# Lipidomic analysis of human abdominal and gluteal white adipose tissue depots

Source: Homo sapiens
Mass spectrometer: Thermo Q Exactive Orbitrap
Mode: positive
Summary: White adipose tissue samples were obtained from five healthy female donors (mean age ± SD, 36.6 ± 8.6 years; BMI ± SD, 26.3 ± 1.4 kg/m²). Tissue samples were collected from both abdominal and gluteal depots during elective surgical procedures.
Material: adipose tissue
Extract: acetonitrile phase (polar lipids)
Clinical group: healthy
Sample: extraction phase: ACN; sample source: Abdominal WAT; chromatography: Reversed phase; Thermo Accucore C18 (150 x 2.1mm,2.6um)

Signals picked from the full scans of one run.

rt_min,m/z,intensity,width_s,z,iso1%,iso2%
4.86,428.329,3.5e5,13,-,-,-
4.86,317.886,1.1e5,344,-,-,-
4.86,372.067,6.6e4,118,-,-,-
4.86,554.464,6.3e4,16,-,-,-
4.86,285.243,4.9e4,11,-,-,-
4.90,409.311,4.0e5,13,-,-,-
4.90,832.638,1.5e5,21,1,41,-
4.90,414.184,1.1e5,369,-,-,-
4.90,577.746,9.0e4,51,3,108,-
4.95,548.395,2.0e5,21,3,68,-
4.95,563.071,1.5e5,32,3,64,-
4.95,510.438,7.6e4,27,-,-,-
4.95,836.090,6.7e4,16,-,-,-
4.95,337.217,5.4e4,29,-,-,-
4.95,507.139,5.1e4,56,-,-,-
4.99,788.611,1.8e5,19,-,-,-
4.99,813.575,1.3e5,40,2,81,-
4.99,492.885,1.1e5,502,-,-,-
4.99,356.279,8.9e4,34,-,-,-
4.99,792.565,8.0e4,37,-,-,-
4.99,592.756,5.5e4,24,-,-,-
4.99,482.857,5.4e4,19,-,-,-
4.99,356.353,5.1e4,21,-,-,-
5.03,802.523,5.7e5,11,-,-,-
5.03,830.554,2.2e5,11,-,-,-
5.03,792.063,1.9e5,27,-,-,-
5.03,519.044,1.8e5,34,3,102,-
5.03,533.720,1.6e5,50,3,112,-
5.03,399.359,8.7e4,13,-,-,-
5.08,340.395,4.9e5,53,1,26,-
5.08,769.549,2.7e5,50,2,86,-
5.08,431.385,1.9e5,40,-,-,-
5.08,744.585,1.6e5,27,-,-,-
5.08,505.355,7.9e4,107,-,-,-
5.08,626.538,5.5e4,91,-,-,-
5.12,747.536,4.4e5,42,2,96,-
5.12,458.422,3.7e5,21,1,30,-
5.12,504.369,2.9e5,16,-,-,-
5.12,504.703,9.3e4,69,-,-,-
5.12,359.206,7.7e4,117,-,-,-
5.12,521.383,6.2e4,53,-,-,-
5.17,379.236,3.5e5,21,1,21,-
5.17,444.442,2.2e5,27,-,-,-
5.17,700.559,1.8e5,27,-,-,-
5.17,447.223,1.3e5,26,-,-,-
5.17,515.211,9.3e4,19,-,-,-
5.17,395.389,8.3e4,37,-,-,-
5.21,656.532,1.7e5,13,-,-,-
5.21,499.185,6.4e4,13,-,-,-
5.25,510.394,1.6e5,16,-,-,-
5.25,317.306,1.1e5,66,-,-,-
5.25,336.129,6.4e4,48,-,-,-
5.25,298.311,6.1e4,13,-,-,-
5.25,279.181,5.6e4,21,-,-,-
5.30,351.100,1.2e5,123,-,-,-
5.30,395.304,4.9e4,21,-,-,-
5.34,515.336,3.8e5,8,-,-,-
5.34,546.402,2.8e5,13,-,-,-
5.34,612.506,1.7e5,13,-,-,-
5.34,371.102,1.5e5,66,-,-,-
5.34,432.241,6.7e4,53,-,-,-
5.34,291.195,5.9e4,27,-,-,-
5.39,481.875,2.6e5,32,2,51,-
5.39,759.571,1.4e5,11,-,-,-
5.39,421.336,1.0e5,175,-,-,-
5.39,561.365,1.0e5,66,-,-,-
5.39,356.389,5.7e4,26,-,-,-
5.39,304.155,5.5e4,21,-,-,-
5.43,483.345,3.8e5,11,-,-,-
5.43,568.479,1.6e5,32,-,-,-
5.43,308.280,5.9e4,53,-,-,-
5.48,568.428,3.8e5,11,-,-,-
5.48,641.398,9.7e4,146,-,-,-
5.48,1168.853,6.7e4,21,-,-,-
5.52,566.410,3.2e5,27,-,-,-
5.52,567.421,3.0e5,8,-,-,-
5.52,503.888,2.7e5,50,2,80,-
5.52,441.337,2.7e5,8,-,-,-
5.52,1124.827,1.2e5,45,1,67,-
5.52,560.873,8.1e4,123,-,-,-
5.52,298.246,6.2e4,16,-,-,-
5.52,270.215,5.6e4,21,-,-,-
5.56,950.638,3.0e5,8,-,-,-
5.56,524.453,1.7e5,19,-,-,-
5.56,385.211,1.7e5,240,-,-,-
5.56,375.348,7.7e4,19,-,-,-
5.61,454.294,3.9e5,72,1,28,-
5.61,450.359,2.4e5,66,-,-,-
5.61,1080.801,1.7e5,34,1,49,-
5.61,674.485,1.7e5,11,-,-,-
5.61,473.325,8.2e4,21,-,-,-
5.61,773.485,7.8e4,104,-,-,-
5.61,299.222,6.7e4,248,-,-,-
5.65,775.495,3.5e5,26,-,-,-
5.65,458.422,3.2e5,11,-,-,-
5.65,480.427,1.7e5,26,-,-,-
5.65,391.312,1.5e5,21,-,-,-
5.65,389.589,8.8e4,315,-,-,-
5.65,257.191,7.6e4,37,-,-,-
5.65,479.336,6.7e4,24,-,-,-
